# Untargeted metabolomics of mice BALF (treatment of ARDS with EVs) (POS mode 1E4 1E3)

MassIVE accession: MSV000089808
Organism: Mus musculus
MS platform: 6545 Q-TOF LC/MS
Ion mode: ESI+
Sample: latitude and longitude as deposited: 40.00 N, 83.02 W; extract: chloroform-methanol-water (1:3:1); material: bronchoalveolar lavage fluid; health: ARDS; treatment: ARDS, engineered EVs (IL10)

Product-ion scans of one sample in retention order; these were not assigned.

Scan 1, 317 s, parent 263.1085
263.1093 | 999; 245.0546 | 212; 235.0437 | 268; 231.0813 | 535; 226.9266 | 186; 226.9084 | 200; 216.1000 | 244; 213.0742 | 274; 212.9450 | 169; 198.9099 | 270; 185.9055 | 215; 162.9474 | 178; 153.9784 | 225; 144.9956 | 229; 128.0446 | 272; 118.9200 | 246; 84.9607 | 210; 79.0522 | 207

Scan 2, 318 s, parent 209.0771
209.0758 | 999; 177.0656 | 14; 177.0131 | 288; 174.9411 | 307; 156.9512 | 203; 107.1353 | 23; 106.9870 | 95; 102.9214 | 127; 94.0644 | 247; 87.1152 | 18; 87.0962 | 26; 87.0646 | 510; 84.9573 | 455; 73.0634 | 285

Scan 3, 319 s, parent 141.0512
124.0285 | 52; 122.9465 | 702; 122.9138 | 141; 109.0184 | 908; 95.0084 | 909; 94.9612 | 378; 90.9790 | 675; 78.9854 | 134; 78.9647 | 739; 76.9958 | 845; 76.9242 | 999; 59.9462 | 99; 58.9521 | 248; 55.0557 | 707

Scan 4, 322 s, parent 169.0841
138.9797 | 64; 137.0103 | 106; 136.9736 | 134; 136.9302 | 999; 133.0238 | 555; 127.9121 | 86; 123.0793 | 86; 123.0110 | 196; 122.9491 | 201; 120.9792 | 273; 119.0083 | 779; 118.9199 | 556; 108.9723 | 128; 103.0130 | 175; 95.0488 | 68; 95.0062 | 180; 81.0007 | 70; 58.9614 | 92

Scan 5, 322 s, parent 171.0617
171.0609 | 999; 162.9788 | 14; 155.0018 | 65; 153.1818 | 17; 153.0951 | 12; 153.0295 | 261; 152.9789 | 385; 142.9469 | 52; 139.0119 | 61; 138.9836 | 55; 138.9501 | 10; 134.9424 | 31; 133.0215 | 57; 120.9490 | 25; 105.0109 | 45

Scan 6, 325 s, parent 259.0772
259.0778 | 999; 255.2860 | 20; 240.9952 | 64; 240.9619 | 18; 240.9105 | 102; 227.9313 | 23; 227.8601 | 25; 226.9130 | 22; 226.8799 | 102; 225.0262 | 114; 220.9878 | 25; 217.9942 | 19; 216.0248 | 22; 213.0352 | 58; 208.9036 | 45; 195.0955 | 24; 194.1146 | 23; 141.0489 | 51

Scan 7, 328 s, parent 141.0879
134.9409 | 90; 122.9488 | 100; 108.9736 | 512; 96.9275 | 113; 95.0477 | 86; 95.0206 | 124; 90.9789 | 390; 90.9027 | 186; 84.9592 | 68; 79.0502 | 86; 79.0127 | 137; 76.9967 | 69; 76.9273 | 999; 74.9317 | 350; 60.9861 | 113; 59.0053 | 225; 58.9526 | 327; 56.9663 | 146

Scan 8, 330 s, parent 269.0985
269.0974 | 999; 250.9984 | 65; 250.9562 | 108; 250.8995 | 34; 237.0237 | 7; 236.9448 | 134; 236.9093 | 60; 236.8423 | 23; 218.9357 | 20; 218.8551 | 14; 207.0438 | 8; 198.9049 | 30; 180.0736 | 86

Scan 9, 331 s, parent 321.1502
321.1541 | 440; 303.1220 | 61; 289.1232 | 692; 286.9024 | 71; 275.0796 | 203; 270.9106 | 58; 264.9255 | 87; 259.8665 | 66; 257.0969 | 590; 246.9179 | 61; 246.8716 | 84; 245.0793 | 106; 238.9669 | 57; 199.0228 | 72; 189.0430 | 999; 188.0725 | 57; 157.0835 | 56; 131.0694 | 64

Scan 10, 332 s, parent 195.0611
195.0590 | 56; 177.0312 | 131; 174.9761 | 104; 163.0145 | 56; 162.9753 | 105; 162.9492 | 99; 149.0018 | 66; 148.9577 | 275; 147.0217 | 139; 145.0035 | 116; 135.0436 | 81; 133.0392 | 148; 130.9303 | 102; 120.9505 | 76; 119.0420 | 83; 95.0109 | 115; 84.9599 | 999; 60.0782 | 75

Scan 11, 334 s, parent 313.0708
313.0743 | 21; 277.0950 | 999; 259.0838 | 23; 233.0690 | 349; 189.0427 | 130; 166.9297 | 21; 145.0172 | 82; 100.9909 | 39; 56.9638 | 24

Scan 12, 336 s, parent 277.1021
277.0985 | 495; 259.8413 | 42; 259.1148 | 766; 245.0940 | 36; 244.9108 | 27; 233.0671 | 497; 230.9607 | 39; 224.9143 | 54; 201.0696 | 162; 189.0427 | 999; 169.0111 | 48; 145.0171 | 453; 142.9977 | 31; 100.9895 | 137; 84.9576 | 134; 82.9767 | 101; 56.9630 | 263

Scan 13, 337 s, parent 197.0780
180.8635 | 312; 178.9704 | 209; 175.0856 | 329; 164.9638 | 255; 161.9030 | 279; 161.0152 | 217; 152.8667 | 496; 147.0411 | 329; 146.9564 | 999; 133.0221 | 249; 132.0425 | 410; 130.8844 | 247; 120.9789 | 366; 116.9319 | 232; 98.9834 | 468; 90.9753 | 170; 84.9574 | 708; 68.9806 | 880

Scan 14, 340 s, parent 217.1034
217.1008 | 887; 199.0571 | 495; 198.9790 | 418; 198.9293 | 879; 185.0747 | 950; 184.9533 | 734; 184.9309 | 330; 174.8738 | 401; 173.0637 | 383; 168.9970 | 420; 166.9942 | 999; 145.0152 | 700; 136.9859 | 595; 133.0395 | 592; 113.0100 | 330; 106.9734 | 430; 98.9730 | 547; 82.9796 | 335

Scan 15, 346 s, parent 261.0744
243.0834 | 988; 242.9388 | 225; 234.8657 | 836; 229.1039 | 785; 228.8881 | 268; 225.8178 | 427; 224.9389 | 999; 215.0552 | 551; 214.9448 | 203; 198.9247 | 428; 196.9056 | 273; 186.9173 | 170; 182.9593 | 174; 173.0760 | 370; 146.9531 | 318; 142.0441 | 670; 84.9580 | 377; 76.9263 | 416

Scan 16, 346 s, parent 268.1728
249.9233 | 314; 249.7907 | 467; 232.9012 | 289; 226.8476 | 362; 217.8799 | 367; 200.9254 | 400; 196.0730 | 708; 192.8396 | 454; 192.0422 | 712; 189.0356 | 433; 188.9325 | 645; 185.9370 | 292; 174.9419 | 971; 166.9150 | 569; 136.9197 | 604; 84.9596 | 999; 83.0486 | 532; 60.0441 | 517

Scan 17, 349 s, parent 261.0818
243.0843 | 999; 242.9422 | 285; 229.1053 | 880; 224.9460 | 213; 224.9066 | 452; 215.0504 | 170; 214.9415 | 230; 210.9296 | 220; 197.0784 | 272; 196.9658 | 425; 196.8692 | 230; 189.0788 | 198; 165.0168 | 211; 164.9877 | 588; 134.9368 | 239; 127.0214 | 304; 84.9591 | 537; 84.0429 | 245

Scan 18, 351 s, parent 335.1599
335.1624 | 541; 318.0372 | 28; 317.1286 | 84; 303.1391 | 999; 280.9203 | 38; 272.9012 | 30; 271.7332 | 25; 259.1138 | 195; 251.8287 | 35; 248.9068 | 32; 246.0937 | 54; 223.1056 | 24; 208.9031 | 23; 196.9154 | 24; 189.0393 | 37; 178.0224 | 62; 175.0947 | 26; 125.0255 | 55

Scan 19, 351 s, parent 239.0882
239.0907 | 999; 210.9702 | 285; 206.9527 | 208; 192.9634 | 330; 188.9105 | 685; 188.8268 | 270; 179.0194 | 358; 177.0874 | 367; 174.9539 | 440; 174.9284 | 411; 162.9942 | 241; 160.9378 | 532; 143.0382 | 458; 125.0194 | 222; 112.9837 | 231; 100.0302 | 183; 98.9695 | 340; 83.0841 | 275

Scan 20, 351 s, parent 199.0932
199.0939 | 999; 181.1751 | 112; 180.9746 | 163; 168.9861 | 94; 166.9586 | 416; 161.1708 | 75; 152.9859 | 78; 150.9642 | 365; 138.9663 | 144; 136.9821 | 97; 135.0821 | 68; 134.9376 | 77; 122.9680 | 257; 120.9856 | 81; 120.9515 | 478; 97.9460 | 142; 95.0201 | 84; 84.9596 | 555

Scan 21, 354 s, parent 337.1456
337.1448 | 531; 319.1367 | 247; 318.8827 | 423; 289.1261 | 367; 262.9764 | 235; 247.1148 | 451; 200.0984 | 454; 171.0611 | 605; 157.9660 | 220; 155.0660 | 976; 142.0612 | 954; 127.0373 | 262; 112.0477 | 999; 111.0410 | 787; 83.0096 | 890; 82.0011 | 381; 68.0207 | 237; 53.0010 | 251

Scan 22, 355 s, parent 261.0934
261.0954 | 999; 243.1354 | 9; 243.1033 | 12; 243.0274 | 86; 242.9670 | 34; 242.9251 | 72; 239.0456 | 33; 229.0347 | 139; 229.0118 | 100; 228.9448 | 43; 228.9300 | 37; 228.8830 | 33; 210.9083 | 26; 204.9848 | 45; 198.1084 | 45; 196.9888 | 40

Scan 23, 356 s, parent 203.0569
203.0570 | 60; 185.0051 | 115; 170.9877 | 72; 168.9151 | 61; 166.9951 | 261; 154.9507 | 44; 152.9784 | 999; 138.9621 | 108; 136.9852 | 82; 134.9410 | 70; 128.9868 | 100; 122.9683 | 326; 120.9516 | 67; 118.9580 | 30; 115.0044 | 48; 113.9983 | 38; 84.9598 | 127; 56.9630 | 40

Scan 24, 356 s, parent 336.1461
336.1448 | 999; 328.0186 | 24; 320.3746 | 30; 318.9738 | 29; 318.9056 | 45; 317.9142 | 37; 305.0495 | 18; 304.9147 | 52; 303.9410 | 42; 303.9006 | 23; 303.8209 | 39; 302.9930 | 11; 281.9240 | 36; 258.8890 | 34; 249.0726 | 16; 210.9471 | 44; 208.0158 | 45; 80.9466 | 12

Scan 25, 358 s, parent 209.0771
209.0774 | 999; 191.0083 | 177; 190.9688 | 177; 190.9363 | 240; 180.9066 | 141; 176.9609 | 218; 172.9347 | 244; 161.0362 | 123; 160.9134 | 155; 145.9401 | 147; 144.9366 | 105; 136.9385 | 166; 130.9023 | 137; 128.9658 | 183; 121.0610 | 175; 104.9630 | 206; 84.9588 | 489; 56.9645 | 206

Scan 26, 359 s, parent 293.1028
293.0992 | 999; 275.1067 | 263; 274.9973 | 142; 274.9047 | 140; 261.1195 | 535; 260.9472 | 147; 244.8738 | 154; 242.8727 | 295; 230.8749 | 129; 228.9386 | 133; 224.9094 | 344; 220.8790 | 131; 182.0731 | 130; 172.8720 | 166; 158.0545 | 223; 145.0158 | 318; 100.9899 | 292; 70.0652 | 173

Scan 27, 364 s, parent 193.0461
161.0148 | 58; 160.9152 | 86; 151.9216 | 109; 148.0494 | 63; 147.0093 | 121; 146.9605 | 204; 142.9476 | 187; 133.9975 | 113; 132.9867 | 56; 131.0069 | 286; 116.9159 | 62; 115.0047 | 98; 114.9870 | 155; 101.9397 | 80; 88.0719 | 132; 84.9588 | 999; 81.9462 | 80; 75.0002 | 156

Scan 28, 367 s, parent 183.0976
164.9563 | 126; 151.0324 | 149; 150.9939 | 91; 147.0401 | 121; 136.9303 | 999; 133.0231 | 271; 132.9248 | 81; 132.9021 | 200; 122.9289 | 200; 120.9943 | 81; 119.0084 | 183; 118.9202 | 178; 117.0283 | 95; 116.9325 | 113; 103.0152 | 147; 101.0062 | 135; 100.9699 | 107; 84.9610 | 118

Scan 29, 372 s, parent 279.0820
279.0832 | 999; 260.9463 | 305; 260.9032 | 169; 246.9038 | 152; 243.0448 | 234; 242.9362 | 149; 235.8915 | 321; 232.9363 | 253; 228.9627 | 168; 228.8928 | 187; 228.8520 | 197; 217.9038 | 292; 216.9203 | 404; 214.9384 | 148; 204.8909 | 443; 191.0656 | 359; 145.0199 | 179; 128.9810 | 288

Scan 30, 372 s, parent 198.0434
198.0428 | 999; 182.0063 | 97; 181.0958 | 45; 179.9230 | 43; 179.7882 | 18; 166.9557 | 38; 166.0541 | 20; 165.9689 | 14; 164.9543 | 8; 164.9214 | 82; 134.9423 | 42; 133.9738 | 54; 129.9613 | 22; 93.9965 | 18; 84.9576 | 32

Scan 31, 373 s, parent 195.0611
195.0618 | 999; 178.2076 | 11; 177.1470 | 26; 177.0294 | 141; 176.9902 | 37; 176.9481 | 24; 176.9202 | 45; 176.9051 | 12; 166.9374 | 14; 163.0274 | 5; 162.9905 | 255; 148.9536 | 94; 130.9640 | 43; 89.0837 | 6; 89.0585 | 64; 77.0364 | 29

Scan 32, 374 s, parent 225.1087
225.1090 | 999; 206.9392 | 5; 196.9105 | 31; 193.0425 | 21; 193.0189 | 10; 192.9382 | 35; 189.0393 | 11; 188.9128 | 20; 175.0632 | 5; 175.0397 | 37; 146.9774 | 37; 103.0056 | 27; 97.0257 | 33

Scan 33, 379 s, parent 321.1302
321.1266 | 594; 303.1399 | 781; 303.1028 | 75; 289.1275 | 71; 288.8968 | 48; 284.8756 | 52; 277.0950 | 705; 259.0860 | 197; 257.0942 | 51; 247.9524 | 60; 245.0966 | 49; 233.0688 | 999; 217.0612 | 65; 189.0411 | 319; 145.0152 | 105; 127.0358 | 79; 73.0277 | 110; 56.9643 | 76

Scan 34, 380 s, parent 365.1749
365.1781 | 734; 347.1653 | 445; 347.1371 | 137; 347.0039 | 133; 333.1510 | 999; 333.0016 | 100; 329.8881 | 88; 319.1069 | 153; 303.1418 | 65; 301.1253 | 601; 289.1200 | 65; 257.0945 | 93; 233.0693 | 999; 189.0399 | 244; 164.0510 | 154; 162.9442 | 88; 155.0310 | 106; 145.0175 | 194

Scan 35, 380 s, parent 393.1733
393.1692 | 999; 375.1609 | 314; 374.7429 | 30; 357.0829 | 67; 349.1614 | 79; 347.1165 | 312; 331.1513 | 347; 318.8505 | 31; 314.9849 | 29; 314.0368 | 52; 310.8564 | 32; 292.9288 | 37; 285.1211 | 36; 271.8224 | 45; 243.0183 | 46; 237.0597 | 76; 235.9520 | 54; 207.0773 | 47

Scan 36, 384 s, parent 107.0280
107.0280 | 999; 90.9410 | 57; 89.0191 | 52; 77.0167 | 124; 75.0053 | 22; 74.9311 | 217

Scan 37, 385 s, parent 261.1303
261.1310 | 999; 243.0277 | 58; 242.9858 | 60; 242.9688 | 62; 242.9132 | 102; 229.2138 | 8; 229.1021 | 138; 228.9984 | 67; 228.9687 | 110; 228.9358 | 12; 228.8824 | 70; 216.1780 | 6; 210.9117 | 22; 205.0294 | 7; 204.9869 | 107; 196.8517 | 29; 81.0189 | 13

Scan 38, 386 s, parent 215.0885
215.0897 | 489; 196.9825 | 94; 180.0690 | 39; 178.9736 | 45; 178.9284 | 31; 168.9412 | 96; 165.0217 | 90; 164.9461 | 122; 152.9172 | 32; 151.1564 | 40; 140.9156 | 109; 136.9294 | 999; 134.9001 | 74; 108.9615 | 99; 85.0438 | 46; 84.9597 | 329

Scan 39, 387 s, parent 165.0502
165.0501 | 240; 156.9096 | 46; 147.0399 | 101; 147.0022 | 55; 133.0342 | 93; 132.9575 | 999; 132.9173 | 24; 132.8967 | 52; 101.0049 | 27; 88.9686 | 95

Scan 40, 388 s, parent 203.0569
203.0589 | 98; 170.9881 | 150; 170.9617 | 44; 166.9918 | 204; 158.9610 | 48; 157.0527 | 58; 152.9788 | 999; 152.9419 | 45; 138.9636 | 180; 136.9834 | 95; 136.9270 | 77; 134.9419 | 35; 122.9686 | 477; 96.9948 | 46; 84.9587 | 299; 74.9321 | 91; 57.0322 | 57; 56.9640 | 81

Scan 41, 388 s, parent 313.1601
313.1617 | 997; 276.9021 | 266; 255.8783 | 482; 248.9072 | 157; 244.9259 | 195; 241.9080 | 256; 233.0678 | 317; 218.0235 | 280; 217.0403 | 155; 216.9426 | 228; 195.0970 | 164; 183.0606 | 339; 181.0816 | 999; 165.0248 | 206; 137.0533 | 240; 123.0424 | 353; 95.0453 | 735; 59.0492 | 153

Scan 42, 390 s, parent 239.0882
239.0851 | 999; 218.1593 | 318; 213.8794 | 316; 206.9138 | 158; 197.8964 | 575; 192.9590 | 166; 189.9414 | 198; 188.9032 | 158; 184.9096 | 245; 177.0198 | 206; 162.9496 | 229; 160.9376 | 463; 155.1268 | 174; 149.1091 | 560; 146.9253 | 310; 133.0819 | 182; 123.9556 | 236; 116.9321 | 725

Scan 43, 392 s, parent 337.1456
319.1366 | 860; 305.1796 | 60; 305.1437 | 374; 301.1287 | 64; 300.8849 | 41; 291.1337 | 44; 291.1100 | 82; 289.1247 | 999; 287.1117 | 119; 286.9074 | 144; 282.8781 | 56; 273.1284 | 48; 272.9460 | 49; 272.8483 | 49; 254.8682 | 59; 239.0516 | 63; 128.0444 | 40; 96.0510 | 54

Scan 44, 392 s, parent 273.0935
273.0960 | 999; 241.1068 | 84; 240.9898 | 62; 236.9981 | 147; 236.9248 | 110; 228.1467 | 89; 227.0071 | 61; 214.8730 | 88; 208.9387 | 139; 204.8893 | 172; 198.8929 | 244; 164.8696 | 70; 149.0967 | 91; 137.0246 | 119; 118.9187 | 92; 110.0670 | 75; 101.0089 | 89; 70.0288 | 161

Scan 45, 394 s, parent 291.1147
273.9290 | 29; 273.1282 | 157; 273.0933 | 999; 236.9287 | 42; 229.0715 | 34; 227.0830 | 33; 185.0781 | 29; 174.8739 | 37; 125.0177 | 29; 96.0188 | 25; 82.0008 | 53; 68.9935 | 48

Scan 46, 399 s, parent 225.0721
225.0700 | 623; 208.8638 | 126; 207.0938 | 163; 206.9738 | 121; 206.0148 | 159; 193.0440 | 447; 192.9376 | 999; 188.9703 | 74; 184.8642 | 225; 179.0634 | 331; 178.9714 | 452; 178.8955 | 317; 173.0049 | 525; 172.8786 | 85; 160.9391 | 682; 136.9387 | 232; 84.9592 | 595; 58.0646 | 567

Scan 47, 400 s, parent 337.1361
319.1357 | 999; 305.1446 | 976; 304.1418 | 275; 303.1405 | 284; 301.9136 | 216; 300.8896 | 247; 291.1099 | 314; 289.1182 | 144; 287.1059 | 148; 240.8562 | 182; 230.1003 | 167; 215.0692 | 207; 213.0751 | 243; 201.0695 | 305; 189.0414 | 923; 158.0307 | 239; 145.0157 | 809; 100.9892 | 501

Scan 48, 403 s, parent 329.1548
329.1594 | 380; 310.8670 | 132; 266.0469 | 123; 255.1217 | 163; 248.9094 | 222; 232.9075 | 196; 215.0027 | 125; 197.0765 | 189; 183.0601 | 252; 172.9353 | 129; 137.0565 | 255; 136.9337 | 189; 125.0184 | 248; 123.0409 | 999; 121.0593 | 160; 109.0751 | 121; 100.9315 | 178; 97.0636 | 141

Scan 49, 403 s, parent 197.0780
197.0742 | 243; 179.0010 | 569; 164.8963 | 326; 147.0362 | 341; 146.9594 | 279; 137.9035 | 924; 137.0966 | 268; 133.9286 | 536; 132.9030 | 381; 119.0112 | 284; 117.0267 | 490; 116.9317 | 236; 113.9753 | 231; 102.9671 | 999; 83.0109 | 418; 79.9980 | 443; 76.9272 | 330; 72.0778 | 370

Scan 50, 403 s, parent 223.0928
223.0921 | 328; 204.9788 | 197; 204.8924 | 133; 190.9392 | 133; 187.0364 | 249; 187.0054 | 270; 186.9724 | 182; 183.0073 | 160; 167.9035 | 237; 164.9416 | 251; 164.9245 | 180; 154.8843 | 248; 149.0203 | 323; 135.0738 | 386; 130.8892 | 204; 120.9524 | 119; 119.0168 | 169; 84.9590 | 999

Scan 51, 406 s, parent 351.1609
351.1590 | 926; 333.1482 | 389; 331.0311 | 102; 319.1335 | 999; 306.1350 | 84; 301.1227 | 720; 300.8981 | 98; 300.8500 | 241; 289.1372 | 93; 289.0651 | 94; 282.8846 | 108; 280.0782 | 115; 277.0986 | 136; 276.8565 | 105; 261.8520 | 98; 255.8112 | 100; 229.1044 | 192; 170.0874 | 165

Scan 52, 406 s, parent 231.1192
231.1181 | 999; 212.9462 | 244; 199.0922 | 407; 197.9167 | 83; 184.9680 | 108; 184.9181 | 223; 173.0739 | 192; 167.0674 | 214; 166.9564 | 184; 165.9558 | 118; 156.8855 | 228; 152.9008 | 131; 150.9969 | 111; 150.9628 | 174; 139.0067 | 97; 99.0424 | 90; 84.9916 | 111; 84.9604 | 376

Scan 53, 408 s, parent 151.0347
151.0365 | 37; 133.0269 | 378; 122.9406 | 42; 121.0208 | 28; 120.9787 | 99; 119.0078 | 159; 118.9754 | 33; 112.0268 | 25; 103.0138 | 999; 101.0094 | 66; 92.9971 | 39; 90.9866 | 29; 90.9017 | 50; 88.9991 | 103; 86.9593 | 320; 84.9596 | 32; 73.0032 | 47; 60.9854 | 35

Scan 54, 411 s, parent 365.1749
365.1764 | 999; 347.1649 | 593; 333.1499 | 869; 317.1213 | 344; 314.8799 | 90; 301.1238 | 674; 200.0971 | 99; 199.0909 | 110; 171.0644 | 391; 155.0657 | 359; 142.0587 | 130; 141.0498 | 110; 140.0447 | 109; 127.0352 | 300; 112.0484 | 132; 111.0412 | 133; 98.0286 | 90; 95.0473 | 97

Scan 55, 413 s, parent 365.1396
365.1402 | 67; 347.1672 | 519; 333.1509 | 999; 319.8617 | 73; 319.1361 | 84; 317.1217 | 315; 301.1265 | 538; 273.0938 | 127; 217.1010 | 103; 200.1028 | 57; 171.0624 | 219; 157.0459 | 144; 155.0668 | 287; 142.0615 | 228; 141.0526 | 122; 127.0356 | 104; 112.0470 | 410; 111.0404 | 159

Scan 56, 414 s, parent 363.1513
354.3832 | 471; 353.9938 | 183; 347.8141 | 522; 347.3674 | 303; 346.9718 | 235; 345.0722 | 223; 344.9856 | 159; 344.9019 | 375; 344.8752 | 126; 344.8201 | 162; 331.1076 | 189; 330.9439 | 161; 330.8588 | 148; 330.7545 | 136; 317.0882 | 999; 291.0973 | 201; 277.0915 | 265; 243.0837 | 203

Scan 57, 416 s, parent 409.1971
409.2019 | 999; 391.1913 | 212; 391.1541 | 96; 377.1773 | 252; 358.8565 | 33; 347.1656 | 68; 345.1521 | 54; 340.8228 | 30; 333.1506 | 32; 331.1276 | 28; 329.6565 | 34; 317.1136 | 32; 289.1026 | 40; 277.0934 | 183; 250.9175 | 30; 229.1060 | 47; 229.0645 | 52; 189.0457 | 39

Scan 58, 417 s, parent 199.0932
199.0937 | 999; 180.9741 | 274; 180.9056 | 99; 166.9561 | 652; 152.9000 | 223; 150.9601 | 172; 146.9265 | 38; 146.9056 | 187; 138.9635 | 237; 120.9542 | 66; 88.9513 | 36; 84.9575 | 206; 58.0625 | 236

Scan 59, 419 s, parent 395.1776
377.1623 | 999; 363.1602 | 335; 351.1847 | 71; 349.1685 | 578; 349.0246 | 89; 333.1508 | 388; 331.1479 | 71; 326.9163 | 100; 326.8907 | 74; 326.8563 | 89; 320.8273 | 79; 231.1495 | 72; 230.9962 | 79; 223.0957 | 87; 201.0679 | 114; 172.0725 | 129; 171.0286 | 98; 141.0524 | 125

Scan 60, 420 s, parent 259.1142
259.1160 | 999; 240.9131 | 74; 240.8764 | 79; 215.0209 | 56; 210.0017 | 133; 208.9125 | 68; 206.8709 | 158; 200.9044 | 57; 198.9400 | 238; 194.9669 | 185; 194.9031 | 62; 180.9831 | 64; 166.9589 | 84; 160.9242 | 213; 150.9438 | 163; 135.0818 | 57; 134.9382 | 184; 97.0228 | 158

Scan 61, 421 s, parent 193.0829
193.0834 | 41; 161.0191 | 72; 160.9401 | 53; 156.9923 | 58; 149.0907 | 126; 147.0327 | 86; 146.9353 | 95; 145.0286 | 55; 143.9311 | 144; 142.9812 | 99; 131.0070 | 192; 128.9533 | 139; 118.9333 | 94; 114.9930 | 81; 89.0544 | 80; 84.9590 | 999; 82.9631 | 61; 58.0635 | 27

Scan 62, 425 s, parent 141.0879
123.0032 | 190; 122.9134 | 586; 108.9725 | 722; 107.0055 | 431; 94.9596 | 552; 90.9793 | 304; 84.9560 | 151; 81.9968 | 120; 80.9443 | 287; 79.0123 | 437; 78.9622 | 255; 76.9969 | 320; 76.9276 | 999; 75.0273 | 237; 74.9285 | 198; 64.9506 | 226; 59.0490 | 535; 53.0370 | 412

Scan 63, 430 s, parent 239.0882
239.0867 | 999; 221.0697 | 211; 220.9206 | 152; 206.9053 | 334; 206.8843 | 382; 202.9447 | 78; 193.0768 | 560; 188.9290 | 324; 188.9080 | 159; 182.9704 | 97; 182.1680 | 245; 174.8370 | 297; 161.0162 | 458; 144.9992 | 43; 144.9435 | 713; 130.9466 | 275; 91.0548 | 283; 84.9593 | 366

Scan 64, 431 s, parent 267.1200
267.1206 | 999; 249.0734 | 127; 234.9208 | 169; 230.9540 | 101; 216.9384 | 160; 212.9414 | 183; 209.0775 | 546; 202.9504 | 71; 179.1024 | 721; 174.9368 | 120; 161.0279 | 86; 152.9968 | 139; 141.0214 | 84; 136.9303 | 179; 134.9412 | 144; 123.0418 | 135; 86.9546 | 155; 73.0281 | 145

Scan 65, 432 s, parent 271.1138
252.9344 | 523; 252.9038 | 357; 239.0887 | 834; 238.9411 | 519; 229.8778 | 493; 225.0926 | 528; 224.9145 | 399; 220.9230 | 913; 206.9511 | 545; 203.0573 | 288; 197.0035 | 384; 193.0726 | 408; 184.8327 | 740; 180.9235 | 647; 171.9449 | 897; 136.9293 | 444; 116.9294 | 697; 84.9616 | 999

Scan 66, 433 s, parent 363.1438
345.1591 | 28; 332.1383 | 45; 331.1357 | 999; 327.8962 | 42; 313.8238 | 27; 308.8499 | 64; 287.8863 | 37; 284.8285 | 27; 278.0950 | 23; 277.0947 | 945; 269.9510 | 30; 233.0688 | 442; 215.0575 | 35; 210.0751 | 35; 199.0911 | 26; 189.0437 | 111; 145.0182 | 44; 139.0359 | 32

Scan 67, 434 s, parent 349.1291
349.1256 | 999; 331.1339 | 323; 330.0721 | 50; 319.1322 | 83; 317.1540 | 244; 303.1405 | 431; 298.8350 | 47; 296.1223 | 105; 292.0879 | 52; 284.9996 | 44; 273.1292 | 82; 259.1089 | 103; 250.8658 | 52; 243.1212 | 45; 233.0665 | 106; 229.0666 | 97; 217.0903 | 73; 189.0424 | 55

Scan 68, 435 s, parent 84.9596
84.9601 | 999; 56.9647 | 192; 56.9422 | 109

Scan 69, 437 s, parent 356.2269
330.1705 | 348; 317.9836 | 198; 312.0547 | 764; 308.1330 | 322; 307.1312 | 225; 297.6892 | 435; 292.9402 | 263; 279.9013 | 546; 277.9753 | 814; 275.9258 | 302; 262.9951 | 338; 233.0729 | 666; 226.9051 | 236; 219.0798 | 249; 194.8815 | 333; 90.9770 | 358; 74.0324 | 541; 73.0278 | 999

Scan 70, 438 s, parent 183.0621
165.0626 | 232; 164.9569 | 255; 157.9300 | 236; 147.0781 | 402; 147.0382 | 583; 138.9710 | 211; 136.9306 | 999; 133.0235 | 498; 123.0810 | 714; 120.9909 | 318; 118.9634 | 730; 118.9214 | 977; 109.9374 | 298; 103.0139 | 268; 95.0839 | 694; 88.9978 | 360; 84.9603 | 505; 60.9869 | 224

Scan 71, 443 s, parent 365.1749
332.1377 | 377; 317.1581 | 576; 263.0873 | 289; 257.1357 | 415; 214.1158 | 423; 199.0918 | 457; 170.0899 | 599; 169.0835 | 401; 140.0784 | 524; 139.0759 | 406; 126.0623 | 377; 112.0502 | 297; 111.0421 | 999; 100.0772 | 290; 98.0332 | 562; 95.0452 | 351; 87.0435 | 480; 68.0218 | 382

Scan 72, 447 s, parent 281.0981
281.0996 | 999; 263.0850 | 58; 244.9773 | 60; 230.9560 | 275; 230.9278 | 63; 223.0914 | 130; 216.9534 | 129; 216.9381 | 225; 212.9447 | 370; 209.0791 | 101; 208.9210 | 75; 208.8995 | 56; 198.9257 | 213; 182.9382 | 95; 164.0694 | 61; 132.8859 | 96; 123.0405 | 128; 87.0439 | 125

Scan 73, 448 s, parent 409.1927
391.1922 | 406; 391.1557 | 168; 377.1776 | 999; 361.1465 | 598; 345.1498 | 498; 277.0966 | 317; 272.8764 | 140; 261.1276 | 141; 259.0824 | 136; 227.0838 | 157; 215.0887 | 426; 200.0980 | 192; 199.0921 | 294; 156.0739 | 243; 155.0675 | 249; 142.0613 | 265; 127.0343 | 144; 67.0165 | 171

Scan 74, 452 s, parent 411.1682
393.1503 | 999; 365.1509 | 177; 347.1457 | 81; 321.1187 | 106; 317.1196 | 103; 307.0458 | 48; 289.1158 | 95; 277.0938 | 149; 259.0872 | 146; 258.1040 | 47; 233.0675 | 268; 231.0550 | 84; 214.0793 | 70; 202.0759 | 42; 189.0410 | 254; 171.0417 | 110; 145.0143 | 260; 100.9908 | 53
